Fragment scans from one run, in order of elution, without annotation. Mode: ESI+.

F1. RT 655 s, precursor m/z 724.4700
m/z:397.106; abundance:19 / m/z:644.484; abundance:10 / m/z:670.313; abundance:9 / m/z:679.148; abundance:96 / m/z:680.202; abundance:34 / m/z:688.068; abundance:20 / m/z:689.016; abundance:13 / m/z:706.165; abundance:100 / m/z:707.227; abundance:41 / m/z:715.115; abundance:9

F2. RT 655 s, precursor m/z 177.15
m/z:119.965; abundance:49 / m/z:120.940; abundance:100 / m/z:134.963; abundance:6 / m/z:149.106; abundance:7 / m/z:158.979; abundance:6

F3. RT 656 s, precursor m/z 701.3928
m/z:629.238; abundance:5 / m/z:639.005; abundance:8 / m/z:652.184; abundance:5 / m/z:657.135; abundance:18 / m/z:665.227; abundance:16 / m/z:666.151; abundance:5 / m/z:682.622; abundance:8 / m/z:683.187; abundance:100 / m/z:684.300; abundance:9 / m/z:692.356; abundance:12

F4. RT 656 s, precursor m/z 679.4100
m/z:617.172; abundance:12 / m/z:632.714; abundance:7 / m/z:634.177; abundance:6 / m/z:635.201; abundance:28 / m/z:644.069; abundance:8 / m/z:648.002; abundance:6 / m/z:660.540; abundance:10 / m/z:661.178; abundance:100 / m/z:662.173; abundance:9 / m/z:670.195; abundance:7

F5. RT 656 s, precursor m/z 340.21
m/z:132.997; abundance:23 / m/z:154.997; abundance:15 / m/z:177.021; abundance:27 / m/z:199.027; abundance:62 / m/z:221.035; abundance:46 / m/z:243.081; abundance:54 / m/z:295.166; abundance:33 / m/z:296.093; abundance:24 / m/z:322.161; abundance:100 / m/z:323.101; abundance:38

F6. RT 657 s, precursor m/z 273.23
m/z:113.931; abundance:50 / m/z:160.009; abundance:8 / m/z:182.039; abundance:30 / m/z:214.138; abundance:100 / m/z:227.108; abundance:7 / m/z:245.186; abundance:8 / m/z:255.083; abundance:30 / m/z:256.079; abundance:14

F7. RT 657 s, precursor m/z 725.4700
m/z:353.235; abundance:8 / m/z:679.218; abundance:43 / m/z:680.113; abundance:65 / m/z:681.299; abundance:12 / m/z:689.159; abundance:19 / m/z:693.326; abundance:9 / m/z:706.478; abundance:6 / m/z:707.144; abundance:100 / m/z:708.124; abundance:10 / m/z:715.994; abundance:9

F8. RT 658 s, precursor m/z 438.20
m/z:242.075; abundance:5 / m/z:260.280; abundance:9 / m/z:340.267; abundance:20 / m/z:376.235; abundance:100 / m/z:377.217; abundance:13 / m/z:419.229; abundance:5 / m/z:420.083; abundance:18 / m/z:421.095; abundance:7

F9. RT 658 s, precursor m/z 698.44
m/z:636.313; abundance:16 / m/z:645.055; abundance:6 / m/z:654.114; abundance:17 / m/z:655.153; abundance:4 / m/z:662.270; abundance:11 / m/z:662.852; abundance:7 / m/z:680.219; abundance:74 / m/z:681.233; abundance:100 / m/z:689.302; abundance:4

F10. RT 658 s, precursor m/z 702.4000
m/z:638.451; abundance:10 / m/z:640.389; abundance:9 / m/z:641.054; abundance:8 / m/z:658.044; abundance:30 / m/z:659.171; abundance:7 / m/z:666.132; abundance:14 / m/z:680.100; abundance:11 / m/z:684.130; abundance:100 / m/z:684.852; abundance:41 / m/z:693.749; abundance:12

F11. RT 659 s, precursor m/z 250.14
m/z:137.956; abundance:43 / m/z:190.173; abundance:4 / m/z:204.032; abundance:28 / m/z:206.063; abundance:62 / m/z:222.171; abundance:9 / m/z:232.104; abundance:100 / m/z:233.035; abundance:10

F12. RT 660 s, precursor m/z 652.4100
m/z:591.295; abundance:6 / m/z:598.164; abundance:7 / m/z:607.274; abundance:6 / m/z:608.093; abundance:16 / m/z:616.082; abundance:12 / m/z:616.844; abundance:9 / m/z:617.555; abundance:5 / m/z:634.187; abundance:100 / m/z:635.192; abundance:53 / m/z:642.917; abundance:10

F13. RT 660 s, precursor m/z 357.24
m/z:293.029; abundance:9 / m/z:295.165; abundance:7 / m/z:297.052; abundance:6 / m/z:311.180; abundance:17 / m/z:311.930; abundance:10 / m/z:313.202; abundance:9 / m/z:325.137; abundance:6 / m/z:338.198; abundance:8 / m/z:339.083; abundance:100 / m/z:340.147; abundance:36

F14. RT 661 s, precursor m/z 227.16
m/z:125.055; abundance:5 / m/z:126.975; abundance:12 / m/z:167.922; abundance:10 / m/z:182.991; abundance:4 / m/z:191.068; abundance:9 / m/z:195.111; abundance:4 / m/z:199.065; abundance:5 / m/z:209.042; abundance:100 / m/z:209.950; abundance:9 / m/z:213.135; abundance:19

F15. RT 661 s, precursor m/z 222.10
m/z:87.908; abundance:8 / m/z:98.066; abundance:5 / m/z:116.097; abundance:9 / m/z:129.999; abundance:7 / m/z:147.984; abundance:48 / m/z:176.070; abundance:6 / m/z:178.144; abundance:6 / m/z:179.932; abundance:14 / m/z:203.025; abundance:7 / m/z:203.993; abundance:100

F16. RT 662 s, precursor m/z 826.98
m/z:652.616; abundance:8 / m/z:781.328; abundance:8 / m/z:782.324; abundance:20 / m/z:783.329; abundance:7 / m/z:790.242; abundance:23 / m/z:791.171; abundance:9 / m/z:796.208; abundance:7 / m/z:808.256; abundance:100 / m/z:809.280; abundance:41 / m/z:810.631; abundance:9

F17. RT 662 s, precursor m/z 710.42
m/z:644.024; abundance:7 / m/z:648.304; abundance:5 / m/z:666.414; abundance:14 / m/z:674.178; abundance:14 / m/z:675.115; abundance:12 / m/z:682.238; abundance:8 / m/z:691.596; abundance:17 / m/z:692.212; abundance:69 / m/z:693.211; abundance:100 / m/z:700.750; abundance:6

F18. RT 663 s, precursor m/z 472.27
m/z:349.135; abundance:4 / m/z:426.169; abundance:5 / m/z:428.200; abundance:9 / m/z:436.180; abundance:6 / m/z:437.053; abundance:22 / m/z:453.172; abundance:5 / m/z:454.113; abundance:42 / m/z:455.070; abundance:100

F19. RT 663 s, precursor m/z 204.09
m/z:125.898; abundance:45 / m/z:137.888; abundance:11 / m/z:144.043; abundance:7 / m/z:161.970; abundance:9 / m/z:168.012; abundance:23 / m/z:176.030; abundance:10 / m/z:185.974; abundance:100 / m/z:186.975; abundance:4 / m/z:189.069; abundance:15

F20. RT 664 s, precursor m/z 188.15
m/z:110.846; abundance:8 / m/z:126.023; abundance:34 / m/z:127.914; abundance:13 / m/z:142.066; abundance:17 / m/z:144.144; abundance:9 / m/z:145.948; abundance:23 / m/z:156.050; abundance:14 / m/z:160.156; abundance:15 / m/z:169.965; abundance:100 / m/z:171.131; abundance:58

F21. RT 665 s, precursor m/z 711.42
m/z:666.125; abundance:4 / m/z:667.344; abundance:15 / m/z:675.201; abundance:19 / m/z:676.256; abundance:18 / m/z:680.153; abundance:4 / m/z:683.271; abundance:6 / m/z:693.137; abundance:100 / m/z:694.087; abundance:47 / m/z:699.353; abundance:5

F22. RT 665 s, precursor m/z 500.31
m/z:261.127; abundance:16 / m/z:305.138; abundance:50 / m/z:349.040; abundance:25 / m/z:437.158; abundance:19 / m/z:454.184; abundance:15 / m/z:455.117; abundance:91 / m/z:456.411; abundance:18 / m/z:465.202; abundance:17 / m/z:482.269; abundance:100 / m/z:483.191; abundance:41

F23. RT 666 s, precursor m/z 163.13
m/z:88.875; abundance:30 / m/z:100.900; abundance:6 / m/z:106.940; abundance:100 / m/z:120.989; abundance:4 / m/z:132.939; abundance:9 / m/z:145.114; abundance:6

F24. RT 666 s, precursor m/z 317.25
m/z:115.914; abundance:14 / m/z:157.961; abundance:59 / m/z:257.222; abundance:33 / m/z:258.199; abundance:15 / m/z:271.060; abundance:16 / m/z:272.066; abundance:8 / m/z:281.058; abundance:8 / m/z:299.038; abundance:100 / m/z:300.028; abundance:28 / m/z:302.136; abundance:14

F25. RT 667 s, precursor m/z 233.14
m/z:174.996; abundance:18 / m/z:176.953; abundance:35 / m/z:187.166; abundance:17 / m/z:188.978; abundance:42 / m/z:191.034; abundance:20 / m/z:199.082; abundance:22 / m/z:204.022; abundance:98 / m/z:205.057; abundance:35 / m/z:215.070; abundance:100 / m/z:216.062; abundance:20

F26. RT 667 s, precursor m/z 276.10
m/z:176.091; abundance:15 / m/z:215.972; abundance:7 / m/z:230.048; abundance:20 / m/z:232.057; abundance:9 / m/z:232.994; abundance:5 / m/z:234.210; abundance:16 / m/z:240.948; abundance:6 / m/z:248.221; abundance:14 / m/z:258.093; abundance:100 / m/z:258.960; abundance:7

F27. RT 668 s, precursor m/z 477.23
m/z:345.084; abundance:18 / m/z:417.169; abundance:11 / m/z:431.097; abundance:16 / m/z:432.137; abundance:17 / m/z:433.208; abundance:20 / m/z:440.182; abundance:10 / m/z:441.218; abundance:19 / m/z:458.246; abundance:60 / m/z:459.151; abundance:100 / m/z:460.143; abundance:27

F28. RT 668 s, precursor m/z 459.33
m/z:325.377; abundance:10 / m/z:413.075; abundance:16 / m/z:414.174; abundance:19 / m/z:415.121; abundance:25 / m/z:416.260; abundance:9 / m/z:423.101; abundance:21 / m/z:424.159; abundance:9 / m/z:440.367; abundance:12 / m/z:441.165; abundance:100 / m/z:442.190; abundance:51

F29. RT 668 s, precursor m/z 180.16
m/z:119.923; abundance:5 / m/z:134.047; abundance:18 / m/z:135.001; abundance:5 / m/z:136.104; abundance:5 / m/z:136.923; abundance:7 / m/z:138.115; abundance:25 / m/z:139.008; abundance:6 / m/z:152.057; abundance:19 / m/z:161.950; abundance:100 / m/z:163.016; abundance:40

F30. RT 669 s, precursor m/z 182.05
m/z:136.063; abundance:5 / m/z:139.957; abundance:12 / m/z:148.975; abundance:9 / m/z:149.869; abundance:61 / m/z:154.055; abundance:6 / m/z:163.997; abundance:100

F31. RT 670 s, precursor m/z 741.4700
m/z:679.281; abundance:7 / m/z:687.273; abundance:6 / m/z:697.223; abundance:12 / m/z:705.235; abundance:10 / m/z:722.627; abundance:5 / m/z:723.156; abundance:76 / m/z:724.210; abundance:100

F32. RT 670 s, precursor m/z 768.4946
m/z:678.886; abundance:8 / m/z:705.273; abundance:8 / m/z:707.321; abundance:7 / m/z:723.268; abundance:100 / m/z:724.064; abundance:27 / m/z:724.746; abundance:11 / m/z:732.038; abundance:23 / m/z:733.335; abundance:7 / m/z:750.054; abundance:82 / m/z:750.692; abundance:32

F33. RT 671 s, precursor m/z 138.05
m/z:94.014; abundance:4 / m/z:94.981; abundance:6 / m/z:95.984; abundance:100 / m/z:96.871; abundance:21 / m/z:109.997; abundance:44 / m/z:111.139; abundance:5 / m/z:119.934; abundance:39 / m/z:120.929; abundance:12

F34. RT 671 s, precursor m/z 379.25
m/z:319.052; abundance:8 / m/z:333.161; abundance:12 / m/z:334.292; abundance:8 / m/z:335.225; abundance:7 / m/z:336.166; abundance:5 / m/z:343.054; abundance:19 / m/z:347.092; abundance:5 / m/z:351.313; abundance:6 / m/z:361.111; abundance:100 / m/z:362.051; abundance:34

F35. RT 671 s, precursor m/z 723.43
m/z:641.335; abundance:5 / m/z:669.329; abundance:8 / m/z:679.082; abundance:13 / m/z:687.059; abundance:21 / m/z:687.784; abundance:5 / m/z:691.691; abundance:5 / m/z:704.701; abundance:10 / m/z:705.223; abundance:100 / m/z:706.161; abundance:19 / m/z:714.541; abundance:6

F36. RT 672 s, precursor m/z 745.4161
m/z:670.378; abundance:12 / m/z:683.278; abundance:13 / m/z:700.876; abundance:19 / m/z:701.516; abundance:18 / m/z:709.146; abundance:36 / m/z:713.484; abundance:18 / m/z:726.861; abundance:100 / m/z:727.421; abundance:76 / m/z:728.120; abundance:27 / m/z:735.879; abundance:19

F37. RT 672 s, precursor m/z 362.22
m/z:176.971; abundance:22 / m/z:198.986; abundance:18 / m/z:220.964; abundance:34 / m/z:265.049; abundance:17 / m/z:316.150; abundance:19 / m/z:317.147; abundance:15 / m/z:318.176; abundance:19 / m/z:326.050; abundance:13 / m/z:344.172; abundance:100 / m/z:345.083; abundance:28

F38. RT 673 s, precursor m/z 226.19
m/z:86.098; abundance:14 / m/z:112.900; abundance:21 / m/z:166.052; abundance:80 / m/z:167.162; abundance:25 / m/z:180.119; abundance:18 / m/z:184.150; abundance:100 / m/z:194.059; abundance:13 / m/z:198.110; abundance:13 / m/z:208.110; abundance:99 / m/z:209.106; abundance:75

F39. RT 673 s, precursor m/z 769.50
m/z:670.842; abundance:6 / m/z:716.085; abundance:8 / m/z:723.142; abundance:11 / m/z:724.402; abundance:14 / m/z:725.205; abundance:12 / m/z:733.367; abundance:17 / m/z:747.463; abundance:10 / m/z:751.206; abundance:100 / m/z:752.173; abundance:23 / m/z:759.934; abundance:11

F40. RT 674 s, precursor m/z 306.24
m/z:166.114; abundance:100 / m/z:260.188; abundance:11 / m/z:262.238; abundance:6 / m/z:278.048; abundance:4 / m/z:288.068; abundance:50 / m/z:289.037; abundance:21

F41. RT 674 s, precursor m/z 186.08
m/z:125.959; abundance:30 / m/z:126.827; abundance:5 / m/z:130.055; abundance:15 / m/z:137.928; abundance:6 / m/z:139.962; abundance:6 / m/z:141.956; abundance:7 / m/z:143.976; abundance:28 / m/z:158.055; abundance:4 / m/z:167.926; abundance:100 / m/z:168.989; abundance:18

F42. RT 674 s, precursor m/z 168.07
m/z:98.101; abundance:5 / m/z:107.895; abundance:5 / m/z:124.037; abundance:14 / m/z:125.939; abundance:100 / m/z:126.870; abundance:5 / m/z:137.931; abundance:11 / m/z:139.903; abundance:15 / m/z:149.951; abundance:37 / m/z:150.919; abundance:9

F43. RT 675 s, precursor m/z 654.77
m/z:380.135; abundance:10 / m/z:609.068; abundance:12 / m/z:610.176; abundance:19 / m/z:611.217; abundance:12 / m/z:618.164; abundance:17 / m/z:619.066; abundance:22 / m/z:636.151; abundance:100 / m/z:637.172; abundance:98 / m/z:645.106; abundance:11 / m/z:645.857; abundance:16

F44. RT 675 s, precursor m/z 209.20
m/z:100.038; abundance:5 / m/z:127.034; abundance:100 / m/z:135.127; abundance:4 / m/z:149.167; abundance:6 / m/z:162.978; abundance:10 / m/z:166.958; abundance:15 / m/z:176.936; abundance:6 / m/z:181.166; abundance:17 / m/z:191.042; abundance:67 / m/z:192.018; abundance:11

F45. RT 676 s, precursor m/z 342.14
m/z:156.064; abundance:12 / m/z:174.009; abundance:99 / m/z:175.114; abundance:93 / m/z:207.930; abundance:13 / m/z:209.072; abundance:15 / m/z:296.105; abundance:10 / m/z:298.082; abundance:12 / m/z:306.107; abundance:13 / m/z:324.060; abundance:100 / m/z:324.971; abundance:23

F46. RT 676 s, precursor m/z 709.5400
m/z:648.834; abundance:10 / m/z:663.312; abundance:9 / m/z:665.331; abundance:23 / m/z:666.258; abundance:9 / m/z:673.035; abundance:25 / m/z:674.222; abundance:16 / m/z:690.630; abundance:9 / m/z:691.229; abundance:100 / m/z:692.307; abundance:27 / m/z:700.109; abundance:9

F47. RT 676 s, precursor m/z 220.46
m/z:162.016; abundance:11 / m/z:174.055; abundance:16 / m/z:175.001; abundance:14 / m/z:178.018; abundance:30 / m/z:179.160; abundance:14 / m/z:192.074; abundance:37 / m/z:193.040; abundance:19 / m/z:202.013; abundance:100 / m/z:203.057; abundance:97 / m/z:204.124; abundance:15

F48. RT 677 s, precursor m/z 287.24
m/z:127.992; abundance:100 / m/z:228.120; abundance:6 / m/z:241.146; abundance:7 / m/z:251.171; abundance:7 / m/z:259.243; abundance:5 / m/z:269.053; abundance:50 / m/z:270.045; abundance:9

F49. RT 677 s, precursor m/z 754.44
m/z:649.082; abundance:6 / m/z:666.022; abundance:6 / m/z:675.426; abundance:7 / m/z:693.276; abundance:7 / m/z:700.750; abundance:7 / m/z:710.453; abundance:18 / m/z:718.163; abundance:14 / m/z:719.152; abundance:10 / m/z:736.228; abundance:83 / m/z:737.225; abundance:100

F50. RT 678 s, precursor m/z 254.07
m/z:102.071; abundance:15 / m/z:130.051; abundance:15 / m/z:148.094; abundance:20 / m/z:161.994; abundance:15 / m/z:179.903; abundance:23 / m/z:194.147; abundance:16 / m/z:208.087; abundance:12 / m/z:235.006; abundance:37 / m/z:236.032; abundance:100 / m/z:237.033; abundance:13

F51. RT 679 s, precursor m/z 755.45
m/z:667.234; abundance:6 / m/z:674.548; abundance:5 / m/z:693.128; abundance:10 / m/z:711.254; abundance:20 / m/z:719.040; abundance:13 / m/z:720.360; abundance:5 / m/z:723.155; abundance:5 / m/z:737.182; abundance:100 / m/z:738.116; abundance:74 / m/z:746.209; abundance:13

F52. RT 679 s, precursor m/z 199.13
m/z:82.957; abundance:16 / m/z:129.057; abundance:12 / m/z:135.053; abundance:14 / m/z:153.021; abundance:16 / m/z:157.115; abundance:19 / m/z:158.062; abundance:17 / m/z:163.121; abundance:19 / m/z:171.171; abundance:17 / m/z:181.064; abundance:100 / m/z:182.172; abundance:20

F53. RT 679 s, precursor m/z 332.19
m/z:141.935; abundance:7 / m/z:243.163; abundance:22 / m/z:251.107; abundance:6 / m/z:268.985; abundance:8 / m/z:286.121; abundance:18 / m/z:288.178; abundance:11 / m/z:296.136; abundance:8 / m/z:304.009; abundance:20 / m/z:314.089; abundance:100 / m/z:315.083; abundance:19

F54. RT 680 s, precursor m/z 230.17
m/z:174.193; abundance:10 / m/z:184.006; abundance:11 / m/z:187.135; abundance:10 / m/z:188.075; abundance:23 / m/z:197.958; abundance:11 / m/z:200.064; abundance:9 / m/z:201.963; abundance:45 / m/z:212.025; abundance:100 / m/z:213.064; abundance:30 / m/z:215.207; abundance:10

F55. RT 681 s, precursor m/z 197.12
m/z:107.050; abundance:5 / m/z:135.030; abundance:48 / m/z:155.047; abundance:6 / m/z:161.048; abundance:12 / m/z:179.056; abundance:100

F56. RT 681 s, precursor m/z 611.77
m/z:565.227; abundance:9 / m/z:566.335; abundance:8 / m/z:567.142; abundance:11 / m/z:568.356; abundance:7 / m/z:575.147; abundance:13 / m/z:576.162; abundance:25 / m/z:593.100; abundance:100 / m/z:594.165; abundance:59 / m/z:595.063; abundance:13 / m/z:602.183; abundance:9

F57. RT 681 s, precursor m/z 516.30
m/z:371.160; abundance:4 / m/z:393.094; abundance:6 / m/z:454.305; abundance:5 / m/z:470.150; abundance:5 / m/z:472.194; abundance:10 / m/z:480.088; abundance:8 / m/z:481.129; abundance:42 / m/z:484.102; abundance:6 / m/z:498.188; abundance:71 / m/z:499.132; abundance:100

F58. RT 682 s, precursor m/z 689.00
m/z:626.270; abundance:7 / m/z:627.212; abundance:12 / m/z:644.355; abundance:19 / m/z:645.389; abundance:14 / m/z:652.285; abundance:27 / m/z:653.238; abundance:13 / m/z:657.199; abundance:10 / m/z:670.193; abundance:88 / m/z:671.195; abundance:100 / m/z:680.168; abundance:8

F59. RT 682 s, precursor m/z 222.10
m/z:87.940; abundance:6 / m/z:116.071; abundance:6 / m/z:130.085; abundance:8 / m/z:147.980; abundance:39 / m/z:178.186; abundance:6 / m/z:180.002; abundance:9 / m/z:194.003; abundance:6 / m/z:203.116; abundance:11 / m/z:204.046; abundance:100 / m/z:205.123; abundance:6

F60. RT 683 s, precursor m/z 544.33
m/z:261.195; abundance:15 / m/z:393.264; abundance:29 / m/z:481.127; abundance:16 / m/z:499.195; abundance:42 / m/z:500.200; abundance:22 / m/z:501.139; abundance:16 / m/z:508.065; abundance:17 / m/z:509.042; abundance:20 / m/z:526.141; abundance:100 / m/z:527.139; abundance:56

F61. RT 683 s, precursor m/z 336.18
m/z:236.014; abundance:6 / m/z:276.158; abundance:21 / m/z:290.136; abundance:18 / m/z:291.071; abundance:9 / m/z:292.162; abundance:9 / m/z:294.244; abundance:27 / m/z:300.290; abundance:8 / m/z:317.290; abundance:8 / m/z:318.154; abundance:100 / m/z:319.043; abundance:25

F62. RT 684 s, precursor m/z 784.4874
m/z:723.242; abundance:5 / m/z:740.292; abundance:7 / m/z:748.279; abundance:6 / m/z:748.869; abundance:5 / m/z:762.166; abundance:4 / m/z:766.085; abundance:35 / m/z:766.650; abundance:8 / m/z:767.264; abundance:100

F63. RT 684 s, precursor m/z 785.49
m/z:685.065; abundance:7 / m/z:705.086; abundance:9 / m/z:723.313; abundance:7 / m/z:741.207; abundance:15 / m/z:749.262; abundance:19 / m/z:753.563; abundance:11 / m/z:766.928; abundance:48 / m/z:767.468; abundance:79 / m/z:768.290; abundance:100 / m/z:775.869; abundance:18

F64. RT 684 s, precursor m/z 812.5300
m/z:732.259; abundance:6 / m/z:750.228; abundance:6 / m/z:752.059; abundance:7 / m/z:760.610; abundance:6 / m/z:767.309; abundance:27 / m/z:768.262; abundance:14 / m/z:775.967; abundance:13 / m/z:794.224; abundance:100 / m/z:795.464; abundance:16 / m/z:803.849; abundance:8

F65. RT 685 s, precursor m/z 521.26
m/z:345.257; abundance:22 / m/z:389.199; abundance:40 / m/z:433.170; abundance:16 / m/z:475.054; abundance:10 / m/z:477.198; abundance:10 / m/z:485.086; abundance:15 / m/z:502.261; abundance:17 / m/z:503.038; abundance:100 / m/z:504.127; abundance:21 / m/z:512.080; abundance:8

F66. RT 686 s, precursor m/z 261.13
m/z:154.984; abundance:100 / m/z:156.181; abundance:7 / m/z:173.000; abundance:51 / m/z:215.087; abundance:6 / m/z:217.060; abundance:20 / m/z:219.044; abundance:41 / m/z:229.140; abundance:6 / m/z:233.011; abundance:7 / m/z:242.184; abundance:5 / m/z:243.069; abundance:28

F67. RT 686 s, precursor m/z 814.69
m/z:345.327; abundance:7 / m/z:434.392; abundance:9 / m/z:752.060; abundance:15 / m/z:770.285; abundance:34 / m/z:778.244; abundance:19 / m/z:779.066; abundance:10 / m/z:787.577; abundance:10 / m/z:796.193; abundance:100 / m/z:797.056; abundance:30 / m/z:802.818; abundance:10

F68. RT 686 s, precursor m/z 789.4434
m/z:727.322; abundance:9 / m/z:731.445; abundance:15 / m/z:744.980; abundance:15 / m/z:745.573; abundance:12 / m/z:746.352; abundance:9 / m/z:753.090; abundance:39 / m/z:770.665; abundance:19 / m/z:771.173; abundance:100 / m/z:779.733; abundance:14 / m/z:780.496; abundance:13

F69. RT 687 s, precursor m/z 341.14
m/z:156.059; abundance:9 / m/z:174.081; abundance:100 / m/z:208.035; abundance:10 / m/z:323.053; abundance:13

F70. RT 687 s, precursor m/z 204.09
m/z:125.919; abundance:46 / m/z:138.039; abundance:10 / m/z:144.046; abundance:6 / m/z:158.106; abundance:4 / m/z:162.026; abundance:6 / m/z:168.037; abundance:35 / m/z:175.975; abundance:9 / m/z:185.933; abundance:100 / m/z:204.087; abundance:18

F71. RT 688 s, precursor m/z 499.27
m/z:195.134; abundance:18 / m/z:217.044; abundance:12 / m/z:239.012; abundance:14 / m/z:305.150; abundance:35 / m/z:349.159; abundance:61 / m/z:393.228; abundance:10 / m/z:437.232; abundance:11 / m/z:455.155; abundance:13 / m/z:481.160; abundance:100 / m/z:482.155; abundance:45

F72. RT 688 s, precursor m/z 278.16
m/z:174.049; abundance:21 / m/z:218.152; abundance:4 / m/z:232.134; abundance:8 / m/z:234.085; abundance:6 / m/z:236.096; abundance:11 / m/z:250.083; abundance:6 / m/z:260.059; abundance:48 / m/z:261.138; abundance:100

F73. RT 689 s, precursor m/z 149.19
m/z:68.932; abundance:19 / m/z:79.945; abundance:8 / m/z:104.038; abundance:9 / m/z:104.997; abundance:17 / m/z:107.014; abundance:80 / m/z:107.876; abundance:62 / m/z:122.057; abundance:22 / m/z:131.127; abundance:100 / m/z:131.991; abundance:20 / m/z:132.997; abundance:18

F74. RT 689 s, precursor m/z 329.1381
m/z:265.221; abundance:12 / m/z:269.117; abundance:9 / m/z:283.111; abundance:20 / m/z:285.161; abundance:7 / m/z:286.076; abundance:5 / m/z:287.147; abundance:8 / m/z:293.014; abundance:23 / m/z:301.064; abundance:9 / m/z:311.086; abundance:100 / m/z:312.054; abundance:16

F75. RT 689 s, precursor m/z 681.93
m/z:619.218; abundance:10 / m/z:637.024; abundance:19 / m/z:637.532; abundance:9 / m/z:638.254; abundance:22 / m/z:645.086; abundance:9 / m/z:646.151; abundance:12 / m/z:654.171; abundance:10 / m/z:663.231; abundance:100 / m/z:664.146; abundance:89 / m/z:672.418; abundance:10

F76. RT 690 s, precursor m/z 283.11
m/z:181.139; abundance:7 / m/z:222.931; abundance:11 / m/z:236.973; abundance:17 / m/z:239.095; abundance:10 / m/z:241.208; abundance:7 / m/z:247.016; abundance:9 / m/z:255.141; abundance:11 / m/z:264.049; abundance:22 / m/z:265.039; abundance:100 / m/z:265.865; abundance:10

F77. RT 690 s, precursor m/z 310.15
m/z:134.905; abundance:14 / m/z:250.208; abundance:6 / m/z:263.996; abundance:8 / m/z:266.020; abundance:4 / m/z:268.031; abundance:100 / m/z:274.092; abundance:7 / m/z:282.088; abundance:5 / m/z:291.140; abundance:6 / m/z:292.024; abundance:39 / m/z:293.163; abundance:9

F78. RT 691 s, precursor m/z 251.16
m/z:168.984; abundance:14 / m/z:191.156; abundance:9 / m/z:205.046; abundance:10 / m/z:207.151; abundance:9 / m/z:209.171; abundance:8 / m/z:215.066; abundance:10 / m/z:223.165; abundance:10 / m/z:232.200; abundance:5 / m/z:233.093; abundance:100 / m/z:234.157; abundance:8

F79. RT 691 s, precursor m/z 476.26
m/z:274.246; abundance:15 / m/z:290.227; abundance:14 / m/z:292.269; abundance:26 / m/z:336.171; abundance:67 / m/z:430.278; abundance:20 / m/z:432.214; abundance:17 / m/z:440.185; abundance:18 / m/z:457.289; abundance:24 / m/z:458.157; abundance:100 / m/z:459.186; abundance:27

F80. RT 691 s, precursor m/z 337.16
m/z:275.204; abundance:4 / m/z:277.148; abundance:9 / m/z:291.063; abundance:13 / m/z:292.042; abundance:7 / m/z:293.053; abundance:7 / m/z:301.092; abundance:19 / m/z:304.933; abundance:6 / m/z:309.012; abundance:6 / m/z:319.062; abundance:100 / m/z:319.997; abundance:9

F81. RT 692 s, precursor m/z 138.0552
m/z:95.949; abundance:100 / m/z:96.956; abundance:23 / m/z:109.869; abundance:39 / m/z:120.051; abundance:30 / m/z:120.933; abundance:14

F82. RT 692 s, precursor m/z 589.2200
m/z:516.365; abundance:7 / m/z:543.220; abundance:12 / m/z:544.285; abundance:7 / m/z:545.332; abundance:25 / m/z:552.925; abundance:12 / m/z:570.219; abundance:32 / m/z:571.180; abundance:100 / m/z:572.329; abundance:9 / m/z:579.584; abundance:9 / m/z:580.367; abundance:9

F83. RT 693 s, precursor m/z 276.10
m/z:215.982; abundance:8 / m/z:220.054; abundance:5 / m/z:230.198; abundance:18 / m/z:232.095; abundance:10 / m/z:234.087; abundance:16 / m/z:248.157; abundance:7 / m/z:257.085; abundance:12 / m/z:258.108; abundance:100 / m/z:259.035; abundance:10 / m/z:276.102; abundance:19

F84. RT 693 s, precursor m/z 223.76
m/z:163.041; abundance:14 / m/z:164.994; abundance:11 / m/z:165.994; abundance:17 / m/z:177.026; abundance:13 / m/z:178.033; abundance:11 / m/z:179.087; abundance:10 / m/z:180.090; abundance:10 / m/z:181.004; abundance:11 / m/z:205.036; abundance:100 / m/z:206.021; abundance:56

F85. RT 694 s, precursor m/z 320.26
m/z:216.198; abundance:14 / m/z:260.143; abundance:13 / m/z:274.082; abundance:14 / m/z:275.035; abundance:9 / m/z:276.181; abundance:78 / m/z:278.148; abundance:9 / m/z:283.960; abundance:13 / m/z:292.185; abundance:7 / m/z:302.056; abundance:100 / m/z:303.018; abundance:22

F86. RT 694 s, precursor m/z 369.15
m/z:323.105; abundance:13 / m/z:325.109; abundance:8 / m/z:333.169; abundance:18 / m/z:337.097; abundance:4 / m/z:350.204; abundance:26 / m/z:351.055; abundance:100 / m/z:352.109; abundance:16

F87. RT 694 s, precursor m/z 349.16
m/z:285.216; abundance:8 / m/z:295.324; abundance:5 / m/z:303.093; abundance:18 / m/z:304.095; abundance:7 / m/z:305.141; abundance:8 / m/z:313.086; abundance:14 / m/z:317.168; abundance:5 / m/z:330.155; abundance:6 / m/z:331.091; abundance:100 / m/z:331.979; abundance:7

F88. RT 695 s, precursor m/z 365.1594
m/z:303.041; abundance:5 / m/z:304.171; abundance:5 / m/z:318.163; abundance:5 / m/z:318.983; abundance:13 / m/z:320.141; abundance:7 / m/z:321.060; abundance:54 / m/z:328.997; abundance:15 / m/z:346.155; abundance:30 / m/z:347.113; abundance:100 / m/z:348.052; abundance:12

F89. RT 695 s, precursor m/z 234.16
m/z:138.015; abundance:22 / m/z:164.070; abundance:14 / m/z:164.946; abundance:24 / m/z:166.004; abundance:100 / m/z:174.058; abundance:15 / m/z:174.964; abundance:9 / m/z:178.086; abundance:14 / m/z:192.000; abundance:31 / m/z:206.043; abundance:26 / m/z:216.023; abundance:88

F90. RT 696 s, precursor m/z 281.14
m/z:221.040; abundance:11 / m/z:235.071; abundance:13 / m/z:236.047; abundance:7 / m/z:236.982; abundance:8 / m/z:245.011; abundance:12 / m/z:249.067; abundance:5 / m/z:253.106; abundance:8 / m/z:262.164; abundance:10 / m/z:263.072; abundance:100 / m/z:263.995; abundance:9

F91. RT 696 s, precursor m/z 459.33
m/z:395.095; abundance:8 / m/z:413.095; abundance:15 / m/z:415.102; abundance:14 / m/z:416.239; abundance:6 / m/z:423.140; abundance:13 / m/z:424.014; abundance:6 / m/z:429.159; abundance:7 / m/z:440.375; abundance:6 / m/z:441.105; abundance:100 / m/z:442.147; abundance:47

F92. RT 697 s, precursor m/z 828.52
m/z:342.973; abundance:5 / m/z:601.433; abundance:6 / m/z:663.291; abundance:6 / m/z:730.398; abundance:5 / m/z:748.588; abundance:5 / m/z:784.303; abundance:11 / m/z:792.044; abundance:13 / m/z:801.155; abundance:5 / m/z:810.146; abundance:100 / m/z:811.183; abundance:97

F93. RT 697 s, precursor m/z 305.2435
m/z:132.059; abundance:28 / m/z:180.028; abundance:6 / m/z:200.030; abundance:51 / m/z:245.114; abundance:7 / m/z:259.221; abundance:18 / m/z:261.125; abundance:7 / m/z:269.079; abundance:11 / m/z:277.157; abundance:8 / m/z:287.054; abundance:100 / m/z:288.197; abundance:19

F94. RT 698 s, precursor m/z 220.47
m/z:159.975; abundance:13 / m/z:174.080; abundance:15 / m/z:175.017; abundance:21 / m/z:176.098; abundance:14 / m/z:178.010; abundance:41 / m/z:179.012; abundance:21 / m/z:192.023; abundance:19 / m/z:193.077; abundance:16 / m/z:202.093; abundance:100 / m/z:203.029; abundance:80

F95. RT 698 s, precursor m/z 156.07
m/z:72.955; abundance:6 / m/z:95.986; abundance:7 / m/z:109.896; abundance:26 / m/z:113.934; abundance:100 / m/z:127.927; abundance:22 / m/z:137.961; abundance:66

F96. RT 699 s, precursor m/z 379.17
m/z:297.183; abundance:4 / m/z:315.126; abundance:6 / m/z:332.279; abundance:5 / m/z:333.111; abundance:11 / m/z:334.231; abundance:10 / m/z:335.129; abundance:11 / m/z:343.077; abundance:18 / m/z:360.319; abundance:25 / m/z:361.135; abundance:100 / m/z:362.072; abundance:15

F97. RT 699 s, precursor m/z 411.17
m/z:347.058; abundance:6 / m/z:365.063; abundance:12 / m/z:366.087; abundance:8 / m/z:367.087; abundance:13 / m/z:375.054; abundance:17 / m/z:379.017; abundance:7 / m/z:393.106; abundance:100 / m/z:394.191; abundance:16 / m/z:402.200; abundance:5 / m/z:411.166; abundance:7

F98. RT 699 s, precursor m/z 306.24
m/z:180.099; abundance:67 / m/z:200.138; abundance:9 / m/z:260.104; abundance:12 / m/z:261.115; abundance:14 / m/z:261.993; abundance:15 / m/z:270.180; abundance:8 / m/z:274.072; abundance:22 / m/z:278.058; abundance:10 / m/z:288.085; abundance:100 / m/z:289.133; abundance:30

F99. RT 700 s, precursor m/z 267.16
m/z:196.966; abundance:4 / m/z:207.142; abundance:9 / m/z:209.085; abundance:20 / m/z:221.161; abundance:15 / m/z:223.162; abundance:5 / m/z:230.997; abundance:10 / m/z:239.095; abundance:10 / m/z:249.073; abundance:100 / m/z:250.004; abundance:7

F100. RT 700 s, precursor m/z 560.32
m/z:261.165; abundance:5 / m/z:437.171; abundance:10 / m/z:514.210; abundance:7 / m/z:516.194; abundance:14 / m/z:524.215; abundance:12 / m/z:525.111; abundance:11 / m/z:541.447; abundance:9 / m/z:542.218; abundance:64 / m/z:543.126; abundance:100 / m/z:544.291; abundance:5

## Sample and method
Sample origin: Ircinia campana
MS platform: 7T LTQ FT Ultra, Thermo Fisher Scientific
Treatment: exhalent seawater
Material: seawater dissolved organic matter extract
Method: reverse phase LC, positive ESI, FT-ICR
Setting: near-shore hard bottom reef
Study: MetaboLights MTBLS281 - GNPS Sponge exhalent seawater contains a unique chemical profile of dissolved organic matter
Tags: Coral reef sea water
